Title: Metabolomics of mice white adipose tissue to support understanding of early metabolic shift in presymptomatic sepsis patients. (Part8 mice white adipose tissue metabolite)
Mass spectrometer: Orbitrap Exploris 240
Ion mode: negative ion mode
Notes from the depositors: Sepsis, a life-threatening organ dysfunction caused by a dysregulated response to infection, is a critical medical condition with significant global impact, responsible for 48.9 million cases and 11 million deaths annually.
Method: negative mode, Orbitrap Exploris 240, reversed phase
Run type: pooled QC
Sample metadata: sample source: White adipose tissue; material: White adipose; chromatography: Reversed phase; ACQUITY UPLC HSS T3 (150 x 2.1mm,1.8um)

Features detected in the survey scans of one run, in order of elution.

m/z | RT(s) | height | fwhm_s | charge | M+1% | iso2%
410.812 | 766 | 5.1e4 | 187 | - | - | -
199.851 | 766 | 4.2e4 | 7 | - | - | -
372.901 | 766 | 4.1e4 | 34 | - | - | -
225.799 | 766 | 4.0e4 | 7 | - | - | -
142.929 | 766 | 3.8e4 | 21 | - | - | -
302.874 | 766 | 3.3e4 | 8 | - | - | -
223.901 | 767 | 1.3e5 | 5 | - | - | -
263.866 | 768 | 4.4e4 | 116 | - | - | -
257.920 | 768 | 4.0e4 | 39 | - | - | -
218.867 | 768 | 3.8e4 | 9 | - | - | -
244.884 | 768 | 3.4e4 | 9 | - | - | -
219.951 | 768 | 9.8e4 | 3 | - | - | -
104.929 | 769 | 4.1e4 | 90 | - | - | -
766.695 | 769 | 3.6e4 | 5 | - | - | -
172.894 | 770 | 3.8e4 | 18 | - | - | -
305.910 | 770 | 3.5e4 | 11 | - | - | -
616.768 | 770 | 3.4e4 | 9 | - | - | -
223.901 | 770 | 1.2e5 | 5 | - | - | -
474.781 | 770 | 5.1e4 | 20 | - | - | -
544.818 | 770 | 4.6e4 | 24 | - | - | -
248.922 | 770 | 3.8e4 | 11 | - | - | -
219.951 | 771 | 1.0e5 | 9 | - | - | -
611.717 | 771 | 3.2e4 | 10 | - | - | -
318.798 | 772 | 4.1e4 | 16 | - | - | -
672.780 | 772 | 4.0e4 | 14 | - | - | -
102.934 | 773 | 7.9e4 | 7 | - | - | -
223.901 | 774 | 1.2e5 | 3 | - | - | -
462.877 | 774 | 5.5e4 | 6 | - | - | -
285.853 | 774 | 5.2e4 | 45 | - | - | -
598.779 | 774 | 3.8e4 | 6 | - | - | -
333.864 | 774 | 3.4e4 | 12 | - | - | -
262.858 | 774 | 3.3e4 | 11 | - | - | -
100.953 | 774 | 3.2e4 | 10 | - | - | -
320.833 | 776 | 4.1e4 | 39 | - | - | -
617.767 | 776 | 4.1e4 | 44 | - | - | -
156.895 | 776 | 4.0e4 | 29 | - | - | -
178.904 | 776 | 3.6e4 | 30 | - | - | -
256.867 | 776 | 3.5e4 | 15 | - | - | -
244.884 | 776 | 3.8e4 | 6 | - | - | -
550.800 | 776 | 3.5e4 | 5 | - | - | -
171.947 | 776 | 3.5e4 | 8 | - | - | -
223.901 | 777 | 1.1e5 | 3 | - | - | -
102.934 | 777 | 7.1e4 | 7 | - | - | -
212.921 | 777 | 5.4e4 | 12 | - | - | -
246.908 | 777 | 4.2e4 | 9 | - | - | -
306.908 | 777 | 4.0e4 | 18 | - | - | -
193.997 | 777 | 3.5e4 | 22 | - | - | -
131.944 | 777 | 3.4e4 | 9 | - | - | -
541.824 | 778 | 4.6e4 | 5 | - | - | -
451.808 | 778 | 3.4e4 | 47 | - | - | -
294.880 | 778 | 4.5e4 | 55 | - | - | -
464.803 | 778 | 3.9e4 | 30 | - | - | -
748.724 | 778 | 3.4e4 | 13 | - | - | -
522.776 | 779 | 4.2e4 | 21 | - | - | -
624.708 | 779 | 3.7e4 | 32 | - | - | -
319.890 | 779 | 3.6e4 | 12 | - | - | -
342.824 | 779 | 3.4e4 | 11 | - | - | -
168.836 | 779 | 3.4e4 | 7 | - | - | -
228.897 | 779 | 3.2e4 | 7 | - | - | -
766.053 | 780 | 4.6e4 | 7 | - | - | -
673.742 | 780 | 4.4e4 | 170 | - | - | -
667.705 | 780 | 3.3e4 | 10 | - | - | -
390.873 | 780 | 5.1e4 | 66 | - | - | -
318.798 | 780 | 4.3e4 | 5 | - | - | -
463.890 | 780 | 4.1e4 | 32 | - | - | -
454.135 | 781 | 1.7e5 | 7 | 1 | 30 | 53
477.141 | 781 | 5.2e4 | 7 | - | - | -
464.164 | 782 | 1.8e5 | 6 | 1 | 18 | 31
474.192 | 782 | 9.6e4 | 7 | - | - | -
199.887 | 782 | 4.9e4 | 162 | - | - | -
487.170 | 782 | 3.9e4 | 4 | - | - | -
477.778 | 782 | 3.2e4 | 6 | - | - | -
343.893 | 782 | 3.2e4 | 11 | - | - | -
159.887 | 783 | 4.3e4 | 116 | - | - | -
365.884 | 783 | 4.2e4 | 49 | - | - | -
308.864 | 784 | 4.1e4 | 35 | - | - | -
236.920 | 784 | 3.8e4 | 18 | - | - | -
165.894 | 784 | 3.4e4 | 18 | - | - | -
348.839 | 784 | 3.3e4 | 27 | - | - | -
576.862 | 784 | 4.1e4 | 14 | - | - | -
414.851 | 784 | 3.8e4 | 14 | - | - | -
333.865 | 784 | 3.3e4 | 17 | - | - | -
672.780 | 785 | 3.3e4 | 7 | - | - | -
660.824 | 786 | 4.6e4 | 105 | - | - | -
101.981 | 786 | 3.2e4 | 18 | - | - | -
114.949 | 786 | 4.5e4 | 24 | - | - | -
553.876 | 786 | 3.9e4 | 7 | - | - | -
162.934 | 786 | 3.8e4 | 52 | - | - | -
222.841 | 786 | 3.4e4 | 4 | - | - | -
426.829 | 786 | 3.4e4 | 14 | - | - | -
284.878 | 787 | 4.4e4 | 9 | - | - | -
216.870 | 787 | 4.1e4 | 9 | - | - | -
335.881 | 787 | 3.2e4 | 9 | - | - | -
544.819 | 788 | 4.3e4 | 19 | - | - | -
324.846 | 788 | 3.5e4 | 4 | - | - | -
535.808 | 788 | 3.3e4 | 9 | - | - | -
121.923 | 788 | 4.8e4 | 126 | - | - | -
384.935 | 788 | 4.4e4 | 91 | - | - | -
518.832 | 788 | 3.7e4 | 7 | - | - | -
201.866 | 788 | 3.6e4 | 12 | - | - | -
181.907 | 789 | 3.2e4 | 18 | - | - | -
238.858 | 789 | 3.3e4 | 5 | - | - | -
187.889 | 790 | 5.5e4 | 37 | - | - | -
133.904 | 790 | 4.8e4 | 168 | - | - | -
206.855 | 790 | 3.3e4 | 7 | - | - | -
579.813 | 791 | 4.2e4 | 22 | - | - | -
168.836 | 791 | 3.5e4 | 8 | - | - | -
248.922 | 791 | 3.6e4 | 12 | - | - | -
790.696 | 791 | 3.4e4 | 24 | - | - | -
274.960 | 792 | 4.0e4 | 80 | - | - | -
256.867 | 792 | 3.6e4 | 26 | - | - | -
260.902 | 792 | 3.5e4 | 10 | - | - | -
246.908 | 792 | 3.3e4 | 11 | - | - | -
390.873 | 793 | 4.0e4 | 14 | - | - | -
541.824 | 793 | 3.5e4 | 7 | - | - | -
118.993 | 793 | 3.4e4 | 12 | - | - | -
488.779 | 793 | 3.3e4 | 9 | - | - | -
184.890 | 793 | 4.5e4 | 23 | - | - | -
417.848 | 793 | 4.0e4 | 5 | - | - | -
756.740 | 793 | 4.0e4 | 11 | - | - | -
154.974 | 793 | 3.7e4 | 11 | - | - | -
102.934 | 794 | 1.0e5 | 11 | - | - | -
403.849 | 794 | 3.5e4 | 17 | - | - | -
218.952 | 795 | 3.9e4 | 43 | - | - | -
260.981 | 795 | 3.8e4 | 5 | - | - | -
340.203 | 795 | 3.6e4 | 13 | - | - | -
617.768 | 795 | 3.5e4 | 16 | - | - | -
611.718 | 795 | 3.4e4 | 20 | - | - | -
204.974 | 795 | 3.3e4 | 22 | - | - | -
189.940 | 796 | 4.0e4 | 7 | - | - | -
141.868 | 796 | 3.2e4 | 11 | - | - | -
312.837 | 797 | 6.0e4 | 13 | - | - | -
230.905 | 797 | 3.6e4 | 5 | - | - | -
222.841 | 797 | 3.6e4 | 6 | - | - | -
556.720 | 797 | 3.5e4 | 34 | - | - | -
171.947 | 797 | 3.4e4 | 18 | - | - | -
86.947 | 797 | 3.3e4 | 13 | - | - | -
149.004 | 797 | 4.7e4 | 54 | - | - | -
208.977 | 797 | 3.9e4 | 7 | - | - | -
176.949 | 797 | 3.8e4 | 64 | - | - | -
553.876 | 797 | 3.8e4 | 13 | - | - | -
214.880 | 797 | 3.7e4 | 12 | - | - | -
102.933 | 798 | 8.3e4 | 5 | - | - | -
349.867 | 798 | 4.7e4 | 31 | - | - | -
284.878 | 798 | 3.7e4 | 7 | - | - | -
324.908 | 798 | 3.5e4 | 6 | - | - | -
679.705 | 798 | 3.4e4 | 12 | - | - | -
318.798 | 799 | 4.2e4 | 72 | - | - | -
236.879 | 799 | 3.8e4 | 5 | - | - | -
157.863 | 799 | 3.8e4 | 29 | - | - | -
319.890 | 799 | 3.6e4 | 40 | - | - | -
426.829 | 799 | 3.4e4 | 16 | - | - | -
219.951 | 799 | 1.2e5 | 27 | - | - | -
362.941 | 799 | 4.3e4 | 52 | - | - | -
182.902 | 799 | 3.7e4 | 12 | - | - | -
187.097 | 799 | 3.3e4 | 33 | - | - | -
188.888 | 800 | 4.4e4 | 56 | - | - | -
130.984 | 800 | 3.4e4 | 7 | - | - | -
335.881 | 800 | 3.3e4 | 5 | - | - | -
346.864 | 801 | 4.5e4 | 61 | - | - | -
327.906 | 801 | 3.2e4 | 14 | - | - | -
384.874 | 801 | 4.9e4 | 4 | - | - | -
778.711 | 801 | 3.5e4 | 11 | - | - | -
407.879 | 802 | 4.2e4 | 59 | - | - | -
251.938 | 802 | 3.9e4 | 145 | - | - | -
414.851 | 802 | 3.8e4 | 22 | - | - | -
450.843 | 802 | 3.7e4 | 13 | - | - | -
147.942 | 802 | 3.2e4 | 14 | - | - | -
462.878 | 803 | 6.1e4 | 6 | - | - | -
507.876 | 803 | 4.1e4 | 23 | - | - | -
466.795 | 803 | 3.2e4 | 13 | - | - | -
219.951 | 803 | 1.1e5 | 6 | - | - | -
178.904 | 803 | 3.8e4 | 37 | - | - | -
131.944 | 803 | 3.7e4 | 18 | - | - | -
372.900 | 803 | 3.7e4 | 5 | - | - | -
248.922 | 803 | 3.4e4 | 13 | - | - | -
121.923 | 804 | 4.8e4 | 56 | - | - | -
288.936 | 804 | 4.2e4 | 22 | - | - | -
325.907 | 804 | 3.6e4 | 34 | - | - | -
147.939 | 805 | 4.1e4 | 36 | - | - | -
404.954 | 805 | 4.0e4 | 7 | - | - | -
468.816 | 805 | 3.5e4 | 60 | - | - | -
101.981 | 805 | 3.3e4 | 3 | - | - | -
214.926 | 806 | 3.3e4 | 7 | - | - | -
312.837 | 807 | 5.5e4 | 9 | - | - | -
284.878 | 807 | 5.2e4 | 11 | - | - | -
672.780 | 807 | 4.4e4 | 22 | - | - | -
146.884 | 807 | 3.8e4 | 20 | - | - | -
228.897 | 807 | 4.5e4 | 24 | - | - | -
181.907 | 807 | 4.4e4 | 10 | - | - | -
201.867 | 807 | 3.9e4 | 19 | - | - | -
123.911 | 807 | 3.2e4 | 20 | - | - | -
231.871 | 808 | 4.7e4 | 95 | - | - | -
102.934 | 809 | 8.0e4 | 12 | - | - | -
349.867 | 809 | 4.8e4 | 4 | - | - | -
343.893 | 809 | 3.7e4 | 4 | - | - | -
221.843 | 809 | 3.2e4 | 6 | - | - | -
496.790 | 809 | 5.2e4 | 31 | - | - | -
544.818 | 810 | 3.9e4 | 3 | - | - | -
189.940 | 810 | 3.6e4 | 9 | - | - | -
117.000 | 810 | 3.2e4 | 11 | - | - | -
793.691 | 811 | 5.3e4 | 88 | - | - | -
372.900 | 811 | 4.2e4 | 7 | - | - | -
333.864 | 811 | 3.6e4 | 10 | - | - | -
790.695 | 811 | 3.5e4 | 9 | - | - | -
172.894 | 811 | 3.5e4 | 3 | - | - | -
462.878 | 812 | 5.4e4 | 10 | - | - | -
539.826 | 812 | 3.6e4 | 3 | - | - | -
418.846 | 812 | 3.6e4 | 17 | - | - | -
204.018 | 812 | 5.1e4 | 66 | - | - | -
474.781 | 812 | 3.6e4 | 36 | - | - | -
390.873 | 813 | 5.2e4 | 21 | - | - | -
102.934 | 814 | 8.0e4 | 4 | - | - | -
278.890 | 814 | 4.7e4 | 66 | - | - | -
778.711 | 814 | 4.4e4 | 9 | - | - | -
384.873 | 814 | 4.3e4 | 28 | - | - | -
130.984 | 814 | 3.8e4 | 10 | - | - | -
257.920 | 814 | 3.6e4 | 27 | - | - | -
147.935 | 814 | 3.5e4 | 16 | - | - | -
292.883 | 814 | 3.3e4 | 5 | - | - | -
223.901 | 814 | 1.4e5 | 39 | - | - | -
250.884 | 814 | 3.9e4 | 49 | - | - | -
561.865 | 814 | 3.3e4 | 11 | - | - | -
244.884 | 814 | 3.3e4 | 27 | - | - | -
100.953 | 814 | 3.2e4 | 31 | - | - | -
553.876 | 814 | 3.2e4 | 23 | - | - | -
306.925 | 814 | 3.2e4 | 17 | - | - | -
178.961 | 815 | 3.2e4 | 10 | - | - | -
202.929 | 816 | 3.6e4 | 14 | - | - | -
171.947 | 816 | 3.5e4 | 20 | - | - | -
256.921 | 816 | 3.3e4 | 7 | - | - | -
119.033 | 816 | 3.3e4 | 6 | - | - | -
218.952 | 817 | 4.2e4 | 50 | - | - | -
556.720 | 817 | 4.0e4 | 24 | - | - | -
306.859 | 817 | 3.4e4 | 9 | - | - | -
672.780 | 818 | 3.9e4 | 7 | - | - | -
526.773 | 818 | 3.8e4 | 7 | - | - | -
530.791 | 818 | 3.6e4 | 4 | - | - | -
292.883 | 818 | 3.3e4 | 5 | - | - | -
222.841 | 818 | 3.2e4 | 10 | - | - | -
538.826 | 818 | 3.8e4 | 14 | - | - | -
219.951 | 819 | 1.2e5 | 16 | - | - | -
747.692 | 819 | 5.5e4 | 32 | - | - | -
372.900 | 819 | 3.8e4 | 10 | - | - | -
285.853 | 819 | 3.6e4 | 13 | - | - | -
102.934 | 820 | 7.5e4 | 5 | - | - | -
216.870 | 820 | 4.1e4 | 37 | - | - | -
186.934 | 820 | 4.0e4 | 56 | - | - | -
189.940 | 820 | 3.6e4 | 6 | - | - | -
384.935 | 820 | 4.2e4 | 18 | - | - | -
550.799 | 820 | 4.1e4 | 47 | - | - | -
357.922 | 820 | 3.7e4 | 30 | - | - | -
463.890 | 820 | 3.5e4 | 4 | - | - | -
191.932 | 821 | 5.0e4 | 67 | - | - | -
617.768 | 821 | 4.8e4 | 22 | - | - | -
673.742 | 821 | 3.6e4 | 53 | - | - | -
790.695 | 821 | 3.5e4 | 8 | - | - | -
450.842 | 821 | 3.3e4 | 11 | - | - | -
606.735 | 822 | 3.5e4 | 4 | - | - | -
304.915 | 822 | 4.9e4 | 3 | - | - | -
288.936 | 822 | 3.7e4 | 10 | - | - | -
251.915 | 822 | 3.7e4 | 127 | - | - | -
101.981 | 822 | 3.4e4 | 3 | - | - | -
732.750 | 823 | 3.7e4 | 5 | - | - | -
228.897 | 824 | 3.4e4 | 6 | - | - | -
223.901 | 824 | 1.4e5 | 16 | - | - | -
576.863 | 824 | 4.1e4 | 34 | - | - | -
219.950 | 825 | 1.1e5 | 8 | - | - | -
347.841 | 825 | 3.5e4 | 5 | - | - | -
477.779 | 825 | 3.4e4 | 3 | - | - | -
141.936 | 826 | 3.7e4 | 17 | - | - | -
100.953 | 826 | 3.5e4 | 7 | - | - | -
117.000 | 826 | 3.5e4 | 17 | - | - | -
690.750 | 826 | 3.4e4 | 10 | - | - | -
191.932 | 826 | 4.7e4 | 3 | - | - | -
337.876 | 826 | 3.6e4 | 6 | - | - | -
209.919 | 826 | 3.4e4 | 7 | - | - | -
276.896 | 826 | 3.3e4 | 14 | - | - | -
102.934 | 827 | 9.4e4 | 6 | - | - | -
130.984 | 827 | 4.2e4 | 8 | - | - | -
156.895 | 827 | 4.1e4 | 45 | - | - | -
220.945 | 827 | 3.7e4 | 4 | - | - | -
305.870 | 827 | 3.6e4 | 72 | - | - | -
208.977 | 827 | 3.5e4 | 7 | - | - | -
539.826 | 827 | 3.2e4 | 10 | - | - | -
333.864 | 828 | 4.2e4 | 5 | - | - | -
302.874 | 828 | 4.1e4 | 34 | - | - | -
517.779 | 828 | 3.5e4 | 22 | - | - | -
324.846 | 828 | 3.2e4 | 16 | - | - | -
224.909 | 828 | 4.6e4 | 31 | - | - | -
172.894 | 828 | 3.5e4 | 12 | - | - | -
579.811 | 828 | 3.3e4 | 6 | - | - | -
672.779 | 829 | 5.2e4 | 16 | - | - | -
538.801 | 829 | 4.2e4 | 44 | - | - | -
146.884 | 829 | 3.7e4 | 7 | - | - | -
507.876 | 829 | 3.3e4 | 8 | - | - | -
462.878 | 830 | 6.5e4 | 11 | - | - | -
414.851 | 830 | 3.4e4 | 6 | - | - | -
398.887 | 830 | 3.2e4 | 12 | - | - | -
489.826 | 831 | 4.9e4 | 101 | - | - | -
306.908 | 831 | 3.3e4 | 18 | - | - | -
518.831 | 831 | 4.6e4 | 89 | - | - | -
417.849 | 831 | 4.5e4 | 14 | - | - | -
669.749 | 831 | 4.2e4 | 26 | - | - | -
464.803 | 831 | 4.2e4 | 46 | - | - | -
123.911 | 831 | 3.3e4 | 14 | - | - | -
136.872 | 831 | 3.3e4 | 6 | - | - | -
192.890 | 831 | 3.2e4 | 4 | - | - | -
294.880 | 833 | 3.9e4 | 57 | - | - | -
348.839 | 833 | 3.8e4 | 18 | - | - | -
407.879 | 833 | 3.5e4 | 24 | - | - | -
591.762 | 833 | 3.2e4 | 14 | - | - | -
236.920 | 833 | 4.8e4 | 34 | - | - | -
176.949 | 833 | 3.7e4 | 19 | - | - | -
314.849 | 833 | 3.7e4 | 6 | - | - | -
463.890 | 833 | 3.4e4 | 13 | - | - | -
319.890 | 834 | 4.2e4 | 9 | - | - | -
437.814 | 834 | 3.3e4 | 37 | - | - | -
114.949 | 835 | 3.7e4 | 5 | - | - | -
147.942 | 835 | 3.2e4 | 13 | - | - | -
624.707 | 835 | 3.2e4 | 20 | - | - | -
200.859 | 836 | 9.7e4 | 3 | - | - | -
83.931 | 836 | 5.7e4 | 7 | - | - | -
259.872 | 836 | 4.6e4 | 11 | - | - | -
157.863 | 836 | 4.3e4 | 14 | - | - | -
147.935 | 836 | 3.9e4 | 32 | - | - | -
284.878 | 836 | 3.7e4 | 16 | - | - | -
312.837 | 837 | 5.5e4 | 17 | - | - | -
225.799 | 837 | 4.9e4 | 3 | - | - | -
199.851 | 837 | 3.7e4 | 7 | - | - | -
86.947 | 837 | 3.6e4 | 14 | - | - | -
165.894 | 837 | 3.5e4 | 7 | - | - | -
496.790 | 837 | 4.0e4 | 21 | - | - | -
219.951 | 838 | 1.1e5 | 13 | - | - | -
133.904 | 838 | 3.8e4 | 39 | - | - | -
168.836 | 838 | 3.3e4 | 14 | - | - | -
162.934 | 839 | 4.3e4 | 104 | - | - | -
594.838 | 839 | 3.6e4 | 5 | - | - | -
544.819 | 839 | 4.5e4 | 31 | - | - | -
123.911 | 839 | 4.4e4 | 9 | - | - | -
390.873 | 839 | 4.0e4 | 19 | - | - | -
308.863 | 839 | 3.8e4 | 14 | - | - | -
611.717 | 839 | 3.4e4 | 9 | - | - | -
297.925 | 840 | 4.1e4 | 79 | - | - | -
223.901 | 841 | 1.5e5 | 12 | - | - | -
365.884 | 841 | 4.4e4 | 65 | - | - | -
325.906 | 841 | 3.7e4 | 6 | - | - | -
100.953 | 841 | 3.6e4 | 13 | - | - | -
187.098 | 841 | 3.3e4 | 12 | - | - | -
102.934 | 841 | 8.7e4 | 7 | - | - | -
210.867 | 841 | 4.4e4 | 27 | - | - | -
474.781 | 842 | 4.0e4 | 51 | - | - | -
348.839 | 842 | 4.0e4 | 6 | - | - | -
507.876 | 842 | 3.5e4 | 9 | - | - | -
690.750 | 842 | 3.4e4 | 18 | - | - | -
219.951 | 843 | 1.2e5 | 36 | - | - | -
141.936 | 843 | 3.7e4 | 26 | - | - | -
462.877 | 843 | 6.5e4 | 12 | - | - | -
166.994 | 843 | 3.9e4 | 70 | - | - | -
748.724 | 843 | 3.5e4 | 13 | - | - | -
557.871 | 844 | 4.0e4 | 36 | - | - | -
219.845 | 844 | 3.8e4 | 27 | - | - | -
203.074 | 844 | 3.8e4 | 5 | - | - | -
217.872 | 844 | 3.5e4 | 5 | - | - | -
102.933 | 845 | 8.2e4 | 5 | - | - | -
266.896 | 845 | 3.9e4 | 15 | - | - | -
384.874 | 845 | 3.8e4 | 14 | - | - | -
541.823 | 845 | 3.7e4 | 8 | - | - | -
324.908 | 845 | 3.4e4 | 9 | - | - | -
138.899 | 845 | 3.4e4 | 4 | - | - | -
285.853 | 845 | 3.8e4 | 16 | - | - | -
522.777 | 845 | 3.8e4 | 9 | - | - | -
193.839 | 845 | 3.5e4 | 18 | - | - | -
228.897 | 846 | 3.6e4 | 14 | - | - | -
236.879 | 846 | 3.3e4 | 6 | - | - | -
312.837 | 847 | 7.3e4 | 4 | - | - | -
174.926 | 847 | 5.8e4 | 45 | - | - | -
305.870 | 847 | 4.9e4 | 7 | - | - | -
225.799 | 847 | 4.5e4 | 5 | - | - | -
235.827 | 847 | 4.0e4 | 10 | - | - | -
793.690 | 847 | 3.9e4 | 20 | - | - | -
330.899 | 847 | 3.9e4 | 11 | - | - | -
176.949 | 847 | 3.6e4 | 17 | - | - | -
244.884 | 847 | 3.6e4 | 21 | - | - | -
372.901 | 847 | 3.5e4 | 5 | - | - | -
181.907 | 847 | 3.4e4 | 16 | - | - | -
147.942 | 847 | 3.4e4 | 13 | - | - | -
172.894 | 848 | 3.2e4 | 15 | - | - | -
132.923 | 849 | 5.2e4 | 139 | - | - | -
308.864 | 849 | 4.2e4 | 6 | - | - | -
860.677 | 849 | 3.3e4 | 7 | - | - | -
173.876 | 849 | 3.7e4 | 69 | - | - | -
550.800 | 849 | 3.3e4 | 14 | - | - | -
327.906 | 850 | 4.1e4 | 9 | - | - | -
417.849 | 850 | 3.9e4 | 27 | - | - | -
672.780 | 850 | 3.7e4 | 14 | - | - | -
384.935 | 851 | 4.7e4 | 60 | - | - | -
271.874 | 851 | 3.7e4 | 27 | - | - | -
223.901 | 851 | 1.3e5 | 18 | - | - | -
204.974 | 851 | 3.5e4 | 26 | - | - | -
